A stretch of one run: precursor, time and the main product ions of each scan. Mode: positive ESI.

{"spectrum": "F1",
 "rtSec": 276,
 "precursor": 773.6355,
 "peak_list": {"773.6434": 57, "676.6799": 53, "617.1798": 4, "616.1762": 5, "496.3646": 3, "454.3231": 6, "436.4084": 7, "436.3112": 100, "435.4018": 5, "394.2996": 12, "391.2834": 2, "339.3462": 87, "338.3425": 87, "322.3199": 20, "321.3156": 21, "304.3079": 12, "303.3059": 12, "184.0728": 16}}

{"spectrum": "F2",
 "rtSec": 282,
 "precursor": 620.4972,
 "peak_list": {"620.4889": 100, "603.4753": 4, "602.4826": 40, "585.3077": 4, "584.4655": 8, "565.2490": 57, "543.2477": 6, "509.1804": 90, "453.1227": 37, "433.1476": 12, "397.0623": 3, "377.0999": 7, "352.2534": 16, "348.2628": 9, "335.1978": 7, "335.1792": 11, "334.2439": 15, "279.1137": 26, "271.2065": 22, "241.2052": 5, "223.0515": 26, "215.1430": 8, "159.0786": 2, "143.0860": 2, "124.0088": 2, "104.1049": 2, "57.0701": 5}}

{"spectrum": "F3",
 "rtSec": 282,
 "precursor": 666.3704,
 "peak_list": {"666.3671": 100, "643.2915": 32, "621.3094": 84, "565.2454": 6, "509.1839": 7, "453.1208": 2}}

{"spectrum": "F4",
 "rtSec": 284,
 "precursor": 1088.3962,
 "peak_list": {"980.6211": 27, "980.5711": 3, "980.4896": 4, "842.5852": 59, "824.6122": 3, "824.5790": 8, "708.4373": 2, "708.4045": 2, "644.2950": 6, "643.2900": 100, "622.3004": 3, "621.3082": 6, "616.1749": 7, "468.2423": 5, "467.2491": 3}}

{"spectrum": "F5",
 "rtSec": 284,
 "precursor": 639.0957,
 "peak_list": {"624.3223": 4, "624.1349": 5, "623.9401": 7, "623.7730": 3, "623.7340": 3, "623.5751": 2, "623.3587": 7, "622.3115": 100, "621.3093": 24, "620.3234": 3, "566.2499": 44, "565.2479": 16, "510.1876": 35, "509.1845": 28, "454.1267": 12, "453.1227": 10, "398.0634": 2, "397.0596": 2, "336.1811": 10, "335.1775": 9, "280.1183": 6, "279.1149": 8, "272.2094": 6, "271.2061": 6, "224.0551": 3, "223.0519": 7, "215.1429": 2}}

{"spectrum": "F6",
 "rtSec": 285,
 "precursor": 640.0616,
 "peak_list": {"623.3145": 100, "622.3133": 21, "567.2539": 18, "566.2504": 8, "511.1918": 19, "510.1884": 16, "509.1844": 4, "455.1282": 4, "454.1260": 5, "453.1219": 2, "336.1806": 3, "280.1176": 3, "279.1143": 2, "223.0512": 3}}

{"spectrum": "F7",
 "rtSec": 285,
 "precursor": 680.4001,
 "peak_list": {"640.3394": 3, "623.3152": 100, "622.3148": 14, "621.3102": 70, "571.2543": 3, "567.2540": 29, "566.2485": 10, "565.2458": 13, "511.1896": 76, "510.1865": 51, "509.1843": 24, "455.1274": 22, "454.1253": 22, "453.1224": 10, "399.0641": 3, "398.0624": 4, "336.1808": 4, "335.1768": 7, "281.1216": 5, "280.1180": 10, "279.1143": 12, "273.2111": 3, "272.2085": 5, "271.2063": 5, "225.0565": 3, "224.0549": 8, "223.0510": 13, "59.0620": 26}}

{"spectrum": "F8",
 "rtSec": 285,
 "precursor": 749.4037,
 "peak_list": {"749.4036": 21, "680.3703": 100, "643.2930": 4, "623.3132": 4, "622.3078": 3, "621.3078": 32, "567.2579": 2, "565.2446": 6, "509.1859": 9, "453.1186": 2, "129.1017": 24, "87.0556": 4}}

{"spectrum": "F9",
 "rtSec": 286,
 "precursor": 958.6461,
 "peak_list": {"958.6421": 44, "802.5945": 19, "621.3088": 100, "565.2461": 9, "509.1841": 8, "335.1774": 2}}

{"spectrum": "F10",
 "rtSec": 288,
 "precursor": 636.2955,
 "peak_list": {"621.3106": 23, "619.4736": 11, "619.2981": 7, "619.2024": 2, "619.1789": 5, "602.5045": 5, "594.4493": 100, "576.4407": 10, "565.2479": 10, "560.1870": 3, "509.1860": 7, "453.1216": 3, "337.1493": 3}}

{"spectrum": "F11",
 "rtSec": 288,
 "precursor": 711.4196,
 "peak_list": {"711.4232": 22, "684.3878": 2, "641.3433": 10, "624.3192": 100, "623.3151": 5, "568.2567": 16, "567.2509": 7, "512.1935": 18, "511.1909": 14, "510.1900": 2, "456.1295": 4, "455.1288": 5, "454.1254": 2, "224.0538": 3, "88.1126": 3}}

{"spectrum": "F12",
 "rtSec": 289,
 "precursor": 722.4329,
 "peak_list": {"722.4297": 100, "711.4237": 3, "624.3209": 2, "621.3106": 52, "565.2464": 3, "509.1857": 4, "453.1227": 1, "102.1281": 21}}

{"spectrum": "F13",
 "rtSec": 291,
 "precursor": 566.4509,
 "peak_list": {"566.4554": 100, "564.6523": 1, "548.5051": 1, "510.1895": 20, "509.1851": 3, "454.1263": 4, "453.1213": 2, "398.0620": 1, "397.0609": 1, "336.1800": 1, "335.1787": 1, "280.1176": 2, "279.1152": 2, "272.2092": 1, "241.0622": 1, "224.0551": 2, "223.0518": 4, "184.0730": 3, "124.9995": 1, "104.1076": 3}}

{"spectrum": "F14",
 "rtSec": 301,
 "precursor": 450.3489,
 "peak_list": {"450.3441": 100, "441.2963": 91, "441.2617": 3, "433.3601": 7, "433.3326": 18, "433.1469": 2, "432.8836": 11, "427.3916": 5, "427.3723": 10, "408.3266": 8, "405.2935": 2, "394.2207": 2, "391.2807": 6, "364.1983": 2, "335.0701": 3, "270.9391": 2, "149.0229": 6, "60.0823": 15, "60.0636": 9, "59.0624": 71}}

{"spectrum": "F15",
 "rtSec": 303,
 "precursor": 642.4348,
 "peak_list": {"642.4373": 16, "625.4644": 2, "625.4111": 31, "608.4669": 100, "608.3591": 4, "591.4844": 2, "590.4830": 2, "521.2096": 2, "505.3515": 3, "385.3046": 3, "335.2431": 2, "184.0728": 33, "105.0698": 2}}

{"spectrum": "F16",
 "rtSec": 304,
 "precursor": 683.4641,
 "peak_list": {"683.4669": 19, "666.5048": 2, "666.3671": 100, "642.4594": 3, "621.3098": 90, "608.4613": 3, "565.2496": 8, "509.1836": 12, "453.1261": 3}}

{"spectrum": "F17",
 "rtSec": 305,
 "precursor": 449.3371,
 "peak_list": {"449.3330": 36, "430.0627": 5, "429.3766": 11, "429.2459": 20, "59.0619": 100}}

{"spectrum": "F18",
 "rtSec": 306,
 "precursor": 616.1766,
 "peak_list": {"616.1771": 100, "557.1639": 12, "543.1588": 1, "517.3500": 33, "498.1508": 3, "429.3289": 1}}

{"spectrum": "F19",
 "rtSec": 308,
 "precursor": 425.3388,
 "peak_list": {"425.3439": 14, "413.3005": 3, "413.2655": 100, "354.3716": 14, "301.1396": 6}}

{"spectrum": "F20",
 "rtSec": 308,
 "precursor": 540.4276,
 "peak_list": {"512.4308": 4, "512.3884": 3, "512.3517": 19, "512.3317": 11, "512.2271": 5, "495.3792": 6, "495.3557": 5, "485.3857": 8, "485.3584": 100, "446.3991": 3, "446.3668": 9, "445.3616": 9, "435.3495": 13, "428.3886": 3, "407.3558": 13, "375.3266": 4, "335.3286": 5, "327.2004": 9, "177.1207": 4, "150.0677": 3}}

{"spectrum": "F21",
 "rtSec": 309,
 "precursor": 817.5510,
 "peak_list": {"817.5529": 65, "800.5195": 4, "744.4561": 8, "688.3953": 31, "675.5436": 100, "675.4249": 2, "632.3303": 14, "616.1739": 4, "576.2711": 7, "526.2888": 3, "470.2238": 3, "219.1736": 11, "184.0729": 47, "163.1108": 5}}

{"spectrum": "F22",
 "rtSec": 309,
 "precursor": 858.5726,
 "peak_list": {"858.5663": 100, "855.8083": 1, "817.5571": 44, "817.4728": 1, "800.5773": 1, "800.5302": 4, "799.5595": 1, "757.5582": 1, "744.4641": 8, "688.3980": 25, "675.5419": 16, "673.5192": 20, "632.3367": 11, "576.2709": 8, "526.2926": 3, "470.2333": 2, "387.2864": 2, "219.1745": 5, "184.0742": 1, "163.1116": 2, "59.0627": 4}}

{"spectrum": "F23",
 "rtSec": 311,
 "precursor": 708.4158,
 "peak_list": {"708.4166": 14, "697.5238": 100, "697.4371": 2, "685.5370": 5, "649.4712": 4, "638.4525": 41, "514.4592": 31, "88.1123": 3}}

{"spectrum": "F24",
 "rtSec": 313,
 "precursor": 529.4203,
 "peak_list": {"529.4178": 10, "493.3483": 100, "476.3062": 2, "458.4222": 6, "417.1566": 6, "349.2347": 9, "327.2535": 12, "321.2019": 3, "59.0624": 13}}

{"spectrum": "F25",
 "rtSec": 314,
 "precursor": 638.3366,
 "peak_list": {"638.3357": 16, "630.5506": 3, "630.4471": 94, "621.3105": 100, "608.4650": 78, "590.4548": 7, "571.3714": 48, "565.2447": 12, "509.1852": 17, "453.1189": 4, "425.4003": 3, "335.1769": 5, "279.1136": 4, "271.2051": 3, "223.0522": 4, "184.0728": 2}}

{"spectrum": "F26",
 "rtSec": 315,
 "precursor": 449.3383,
 "peak_list": {"449.3386": 21, "149.0231": 19, "59.0629": 100}}

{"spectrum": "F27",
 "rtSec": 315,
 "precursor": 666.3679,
 "peak_list": {"666.3696": 41, "621.3085": 24, "616.1761": 100, "608.4623": 8, "599.5001": 16, "565.2504": 3, "557.1608": 18, "509.1791": 3, "498.1505": 7, "335.1789": 2}}

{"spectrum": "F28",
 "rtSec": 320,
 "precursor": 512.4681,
 "peak_list": {"512.4664": 100, "370.2925": 2, "353.3383": 5, "327.1971": 3, "262.2607": 3, "216.9781": 4, "177.1097": 4, "133.0843": 5, "85.0373": 6, "85.0289": 2, "71.0874": 2}}

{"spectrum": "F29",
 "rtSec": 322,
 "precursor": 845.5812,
 "peak_list": {"845.5773": 100, "824.5786": 67, "824.5146": 22, "822.5537": 3, "822.5079": 10, "806.5687": 13, "765.4579": 1, "641.5045": 2, "641.4500": 2, "219.1746": 5, "184.0734": 7}}

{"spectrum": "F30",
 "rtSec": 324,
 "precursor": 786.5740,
 "peak_list": {"772.5499": 100, "769.5565": 2, "768.5505": 7, "728.5246": 2, "601.5193": 6, "600.5095": 7, "593.5151": 9, "575.5034": 69, "568.3367": 5, "513.3022": 3, "430.3779": 2, "350.1726": 8, "339.2902": 11, "337.2739": 26, "313.2738": 27, "311.2579": 7, "263.2377": 3, "219.1743": 4, "184.0730": 39}}

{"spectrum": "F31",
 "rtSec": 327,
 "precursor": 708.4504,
 "peak_list": {"708.4428": 40, "701.5577": 100, "621.3497": 5, "184.0732": 33, "88.1123": 5}}

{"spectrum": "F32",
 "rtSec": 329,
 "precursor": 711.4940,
 "peak_list": {"709.2770": 3, "698.4990": 75, "698.1816": 8, "670.4677": 3, "656.1686": 18, "655.4418": 4, "653.4388": 26, "652.4656": 100, "528.4747": 64, "521.1347": 3, "146.9808": 3, "59.0620": 6}}

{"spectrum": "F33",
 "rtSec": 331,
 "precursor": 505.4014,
 "peak_list": {"505.4028": 33, "492.4392": 73, "492.4063": 36, "479.4010": 2, "479.3744": 8, "475.2999": 9, "461.3587": 2, "447.3801": 2, "447.3457": 22, "429.3739": 100, "419.3540": 4, "419.2317": 4, "363.1704": 8, "289.1895": 4, "205.1217": 6, "165.0884": 7, "137.0966": 4, "59.0628": 31}}

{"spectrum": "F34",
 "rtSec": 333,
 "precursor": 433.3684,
 "peak_list": {"433.3668": 42, "393.2108": 7, "391.2860": 68, "352.3573": 33, "281.1660": 6, "280.1599": 3, "279.1638": 22, "209.0791": 5, "168.0345": 9, "167.0333": 23, "151.0291": 20, "150.0256": 46, "149.0226": 100, "133.0904": 10, "127.0792": 6, "127.0713": 4}}

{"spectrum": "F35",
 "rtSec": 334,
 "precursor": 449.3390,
 "peak_list": {"449.3445": 63, "433.3625": 19, "431.3715": 6, "391.2857": 21, "328.2765": 7, "289.2903": 5, "279.1638": 5, "167.0298": 5, "151.0279": 4, "150.0272": 4, "149.0256": 20, "59.0620": 100}}

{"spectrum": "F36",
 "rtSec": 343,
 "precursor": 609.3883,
 "peak_list": {"609.3854": 100, "568.0914": 5, "369.3466": 1, "185.0783": 4, "184.0760": 8, "124.9996": 1, "59.0623": 35}}

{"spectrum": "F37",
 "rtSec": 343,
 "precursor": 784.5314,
 "peak_list": {"782.0573": 3, "734.5728": 59, "716.5604": 2, "643.4697": 3, "616.1725": 4, "599.5055": 3, "572.5241": 100, "554.5131": 62, "536.5007": 11, "518.4907": 2, "300.2899": 5, "282.2796": 11, "219.1741": 81, "186.0773": 10, "185.0768": 9, "184.0728": 45}}

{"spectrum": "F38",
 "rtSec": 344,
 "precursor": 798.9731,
 "peak_list": {"784.5706": 100, "783.5692": 2, "734.5770": 3, "572.5234": 7, "554.5132": 4, "219.1741": 13, "186.0770": 2, "185.0743": 3, "184.0724": 23}}

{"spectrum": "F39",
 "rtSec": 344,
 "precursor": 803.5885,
 "peak_list": {"786.5342": 26, "744.4662": 8, "730.4713": 3, "620.4736": 8, "221.1808": 16, "220.1783": 75, "219.1749": 100, "184.0726": 2}}

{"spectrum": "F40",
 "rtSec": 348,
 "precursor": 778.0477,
 "peak_list": {"762.5362": 100, "758.5616": 18, "757.5571": 27, "756.5555": 51, "719.4623": 95, "621.4892": 63, "595.4689": 88, "573.4899": 22, "184.0729": 57, "146.9809": 11}}

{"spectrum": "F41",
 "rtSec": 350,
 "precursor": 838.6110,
 "peak_list": {"838.6066": 18, "830.5714": 100, "780.5546": 70, "653.5447": 4, "184.0734": 52}}

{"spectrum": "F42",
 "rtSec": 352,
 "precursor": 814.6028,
 "peak_list": {"814.6069": 23, "806.5715": 5, "792.5550": 63, "781.5582": 3, "780.5513": 3, "756.5551": 100, "673.5143": 3, "184.0731": 30}}

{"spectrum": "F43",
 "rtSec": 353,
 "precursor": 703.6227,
 "peak_list": {"701.3245": 8, "685.5646": 11, "627.5355": 4, "185.1660": 3, "185.0653": 4, "184.9602": 7, "184.8635": 3, "184.8509": 3, "184.0733": 100, "124.9997": 7, "86.0976": 3}}

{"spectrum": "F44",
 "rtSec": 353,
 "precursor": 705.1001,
 "peak_list": {"703.5712": 2, "186.0776": 4, "185.0764": 15, "184.0736": 100, "124.9995": 3}}

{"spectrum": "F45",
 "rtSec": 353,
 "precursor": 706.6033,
 "peak_list": {"704.5784": 28, "688.5726": 2, "187.0793": 2, "186.0772": 20, "185.0760": 34, "184.0733": 100, "125.0000": 2}}

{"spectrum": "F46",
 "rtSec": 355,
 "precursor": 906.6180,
 "peak_list": {"904.5787": 2, "889.5715": 22, "629.5425": 100, "628.5384": 30, "627.5345": 70, "342.3083": 3, "341.3053": 8}}

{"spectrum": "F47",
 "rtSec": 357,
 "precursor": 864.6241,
 "peak_list": {"864.6220": 16, "806.5688": 100, "184.0729": 22}}

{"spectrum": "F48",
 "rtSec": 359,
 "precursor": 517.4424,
 "peak_list": {"384.3217": 2, "356.2877": 96, "355.2843": 100, "328.2564": 57, "327.2531": 59, "156.1451": 2, "155.1423": 4, "127.1119": 5, "57.0724": 4}}

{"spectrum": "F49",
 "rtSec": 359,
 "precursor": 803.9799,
 "peak_list": {"801.9754": 4, "784.5764": 13, "783.5707": 37, "782.5689": 25, "778.5333": 3, "768.5533": 100, "745.5551": 6, "745.4763": 56, "621.4845": 46, "599.5032": 10, "185.0768": 3, "184.0730": 84, "146.9812": 5}}

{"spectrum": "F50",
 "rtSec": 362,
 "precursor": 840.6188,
 "peak_list": {"840.6180": 24, "828.5522": 41, "782.5723": 100, "769.4785": 11, "645.4855": 17, "184.0732": 14}}

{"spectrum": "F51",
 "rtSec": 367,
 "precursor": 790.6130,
 "peak_list": {"786.5949": 60, "786.5263": 2, "764.5399": 33, "757.5602": 3, "756.5523": 18, "732.5537": 100, "731.4647": 2, "649.5164": 7, "623.5037": 16, "404.3882": 35, "386.3813": 2, "369.3511": 81, "184.0727": 36}}

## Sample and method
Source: Mus musculus
Preparation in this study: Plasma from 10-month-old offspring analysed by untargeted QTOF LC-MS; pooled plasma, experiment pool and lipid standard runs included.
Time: 10 months
Treatment: maternal Western diet plus BPA
Material: plasma
Title: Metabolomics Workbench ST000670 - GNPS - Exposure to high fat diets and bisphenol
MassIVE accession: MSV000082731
